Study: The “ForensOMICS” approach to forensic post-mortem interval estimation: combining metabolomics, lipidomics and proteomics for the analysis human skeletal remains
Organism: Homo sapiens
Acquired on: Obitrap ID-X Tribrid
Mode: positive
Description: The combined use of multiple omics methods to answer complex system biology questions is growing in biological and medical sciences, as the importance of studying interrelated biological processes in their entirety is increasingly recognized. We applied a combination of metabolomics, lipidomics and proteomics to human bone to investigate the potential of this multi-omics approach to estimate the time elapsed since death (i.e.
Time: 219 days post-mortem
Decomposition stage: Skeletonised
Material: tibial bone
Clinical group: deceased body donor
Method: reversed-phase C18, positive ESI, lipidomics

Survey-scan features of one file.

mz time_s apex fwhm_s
891.7465 584 4.7e5 4
492.4581 584 4.7e5 3
605.5998 584 3.6e5 4
835.6223 584 2.9e5 19
837.6592 584 2.6e5 2
885.7092 584 2.6e5 6
709.6151 584 2.5e5 7
765.6896 584 2.4e5 7
932.7926 584 2.3e5 9
881.1206 584 2.2e5 9
859.1060 584 2.1e5 10
801.6198 584 2.1e5 3
805.5753 584 2.1e5 6
761.5844 584 2.0e5 6
498.4017 584 1.9e5 22
824.6987 584 1.9e5 7
808.7045 584 1.8e5 9
871.5752 585 9.2e5 5
724.6265 585 8.5e5 5
936.8073 585 2.6e5 5
666.1332 585 2.5e5 13
627.1041 585 2.2e5 4
624.9592 585 2.0e5 7
504.3692 585 1.9e5 7
696.5961 586 1.9e5 5
838.7146 586 6.5e5 5
589.6047 586 4.7e5 5
818.7411 586 1.8e5 10
569.4373 587 4.2e5 4
517.3726 587 2.5e5 5
619.4409 587 2.0e5 5
989.6802 587 1.9e5 7
632.6146 588 3.1e5 4
621.6098 589 2.4e5 5
521.5784 589 2.0e5 3
834.6819 590 4.4e5 4
727.6454 590 4.3e5 3
725.5531 590 2.4e5 4
794.6889 591 1.9e5 6
723.6310 592 1.0e6 5
749.5491 592 6.3e5 4
817.7184 592 5.3e5 5
698.6109 592 3.9e5 6
828.7609 592 3.5e5 9
814.7063 592 3.0e5 6
835.6854 592 1.9e5 5
727.5681 592 8.8e5 5
654.6413 592 7.1e5 5
786.6987 592 5.9e5 6
578.5314 592 3.4e5 5
1118.8235 592 2.2e5 5
610.6157 592 1.9e5 6
693.6886 593 9.9e5 5
763.6232 593 2.0e5 7
935.2926 594 3.5e5 4
814.6380 594 1.9e5 4
709.6148 595 9.5e5 7
769.5828 595 8.2e5 6
620.5782 595 7.7e5 4
830.7169 595 3.9e5 6
749.6074 595 3.6e5 4
595.4736 595 3.4e5 4
934.2915 595 2.7e5 5
695.1495 595 2.0e5 4
664.6252 595 1.9e5 6
667.6731 596 4.1e5 5
634.6152 596 3.9e5 4
729.7100 596 1.0e6 5
994.8145 596 1.0e6 4
696.6523 596 4.8e5 4
666.6435 596 2.6e5 7
932.1391 596 2.5e5 8
510.0349 596 2.2e5 13
829.7208 597 5.3e5 7
652.6256 597 5.1e5 4
771.5875 597 2.0e5 5
1082.8059 597 1.9e5 17
842.7085 597 8.5e5 6
789.6178 597 2.0e5 19
637.1168 597 1.9e5 9
864.6905 597 1.9e5 11
559.5938 598 3.5e5 7
828.7241 598 2.9e5 6
637.6050 599 3.5e5 7
796.7038 599 9.6e5 4
768.6729 599 7.1e5 4
754.6937 599 5.5e5 4
576.4128 599 4.3e5 3
822.5754 599 3.7e5 15
656.5324 599 3.1e5 6
660.5182 599 3.1e5 24
877.6670 599 3.0e5 7
673.4958 599 3.0e5 28
1053.7724 599 2.9e5 10
642.4460 599 2.9e5 3
524.4174 599 2.6e5 17
719.5772 599 2.3e5 6
710.5200 599 2.2e5 21
612.5063 599 2.1e5 20
1038.7792 599 2.1e5 20
498.4017 599 2.0e5 7
748.5718 599 2.0e5 12
542.4273 599 2.0e5 13
909.6236 599 1.9e5 12
514.3773 599 1.8e5 23
705.0141 600 5.1e5 8
801.0636 600 2.2e5 7
652.1269 600 2.2e5 4
666.4686 600 2.1e5 6
560.5974 600 2.1e5 4
514.3928 600 2.0e5 6
508.4588 600 1.9e5 76
608.0997 600 1.8e5 3
901.6275 601 5.8e5 3
770.7251 601 5.0e5 6
620.4389 601 3.9e5 12
761.5493 601 3.6e5 3
945.6545 601 3.6e5 5
730.6827 601 3.5e5 5
610.6158 601 2.9e5 4
965.7177 601 2.9e5 6
1185.8497 601 2.6e5 21
1078.8284 601 2.5e5 5
549.5240 601 2.4e5 4
511.4417 601 2.4e5 7
795.6906 601 2.4e5 4
586.4527 601 2.1e5 6
665.7988 601 2.6e5 24
583.0772 602 4.5e5 8
906.7737 602 3.6e5 8
794.6884 602 3.1e5 8
890.7781 602 2.4e5 9
696.6296 602 2.1e5 4
823.7226 603 2.6e5 8
952.7977 603 2.2e5 8
935.8107 603 2.2e5 12
467.4154 603 2.2e5 62
578.4150 603 4.6e5 15
960.8229 603 3.5e5 13
562.5274 603 3.4e5 5
612.7621 603 3.4e5 2
848.6931 603 2.8e5 7
627.4388 603 2.5e5 10
573.6096 603 2.0e5 5
624.9590 603 2.0e5 9
666.1331 603 2.0e5 9
754.6154 603 2.0e5 3
696.5103 603 1.9e5 4
723.6306 605 8.7e5 6
664.5894 605 7.1e5 5
786.6986 605 6.8e5 6
757.7565 605 6.2e5 5
932.7925 605 5.5e5 11
822.7196 605 4.9e5 7
529.4632 605 4.7e5 5
934.8059 605 4.5e5 8
826.7150 605 4.0e5 5
958.8088 605 3.5e5 10
504.7034 605 2.9e5 5
726.6403 605 2.7e5 5
904.7615 605 2.6e5 12
763.6224 605 2.2e5 7
930.7782 605 2.2e5 9
745.5875 605 2.0e5 14
652.6545 605 1.9e5 3
764.6258 605 1.9e5 7
651.4575 606 2.3e5 5
694.6726 607 3.4e5 5
846.2942 607 2.5e5 5
506.4736 607 9.5e5 5
549.5238 607 3.0e5 3
961.8270 607 2.1e5 9
676.6616 607 2.0e5 4
658.6129 607 2.0e5 3
757.5825 607 1.9e5 5
871.7286 609 2.2e5 7
531.3884 609 2.0e5 25
622.5934 609 4.7e5 3
531.5263 609 4.4e5 5
692.6559 609 4.0e5 5
644.6360 609 3.9e5 4
713.7145 609 3.6e5 6
627.1039 609 3.1e5 5
924.7457 609 3.0e5 5
896.7143 609 2.6e5 3
1092.8432 609 2.6e5 5
487.3628 609 2.3e5 4
598.4906 609 2.0e5 7
587.6255 609 2.0e5 6
690.6388 610 8.2e5 5
887.7246 610 4.4e5 5
1097.7979 610 2.5e5 10
873.6561 610 2.2e5 5
916.7962 611 3.9e5 11
915.7851 611 2.2e5 13
1030.8060 612 8.8e5 5
942.8132 612 3.9e5 11
681.6884 612 3.5e5 4
436.3650 612 3.5e5 20
891.7463 612 3.1e5 13
